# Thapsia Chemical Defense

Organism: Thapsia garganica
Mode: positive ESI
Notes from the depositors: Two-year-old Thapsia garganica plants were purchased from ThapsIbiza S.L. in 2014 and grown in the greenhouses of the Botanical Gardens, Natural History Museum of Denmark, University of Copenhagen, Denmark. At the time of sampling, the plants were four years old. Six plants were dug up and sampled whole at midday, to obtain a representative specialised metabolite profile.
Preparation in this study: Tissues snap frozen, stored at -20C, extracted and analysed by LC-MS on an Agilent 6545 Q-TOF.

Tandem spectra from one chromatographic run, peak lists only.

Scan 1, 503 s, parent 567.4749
567.4758   87
565.8886   5
564.3865   7
522.3528   3
521.3460   29
508.4716   2
504.3356   7
503.3342   6
479.4209   3
475.3365   2
423.2675   5
405.2610   5
289.2656   2
289.1764   100
288.1594   4
287.9934   2
271.1647   17
212.1632   13
186.2201   23
60.0804   17
60.0424   13

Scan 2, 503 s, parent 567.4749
448.7163   7
323.2285   5
323.1435   100
289.1787   69
211.0601   38
138.0933   10
137.0147   8
130.1698   12

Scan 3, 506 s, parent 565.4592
487.6637   3
436.4967   24
288.9205   3
288.7149   1
287.3373   20
287.2303   3
287.1614   100
253.0154   2

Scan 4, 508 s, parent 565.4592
287.7947   2
287.3071   1
287.1622   100
286.2194   4
154.1237   13
101.0709   5
57.0685   3

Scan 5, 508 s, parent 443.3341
443.3323   100
261.1319   28

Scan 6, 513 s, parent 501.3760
501.3751   100
499.5414   1

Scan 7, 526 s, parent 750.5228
750.5216   55
88.1121   4
88.0753   100
60.0439   13

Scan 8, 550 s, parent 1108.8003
1108.7987   57
1102.0946   2
1006.6975   6
103.0941   14
102.1388   3
102.0909   100
60.0821   1
60.0439   35

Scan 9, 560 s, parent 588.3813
102.1305   12
102.0912   74
101.0678   3
60.0835   4
60.0435   100
59.0604   5

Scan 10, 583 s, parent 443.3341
443.7097   4
443.4459   3
443.4133   2
443.3388   100

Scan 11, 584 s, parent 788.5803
788.5786   19
575.5021   1
103.0943   2
102.0910   100
60.0824   2
60.0440   33

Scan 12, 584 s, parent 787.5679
787.5688   17
589.4796   1
103.0938   9
102.1405   3
102.0911   100
101.0706   4
89.0780   1
88.0753   2
61.0475   1
60.0820   2
60.0440   50
43.0162   1

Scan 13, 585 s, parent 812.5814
812.5778   19
808.5453   1
807.9628   7
807.6714   2
795.4451   17
672.5146   7
102.1407   3
102.0913   100
60.0840   3
60.0717   4
60.0437   56

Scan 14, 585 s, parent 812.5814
721.5506   3
703.4138   2
626.4973   18
586.4505   31
584.4586   19
568.1337   12
543.3670   2
483.3022   10
375.1159   20
315.6804   6
139.1469   3
139.1103   31
102.0656   45
60.0721   2
60.0438   100
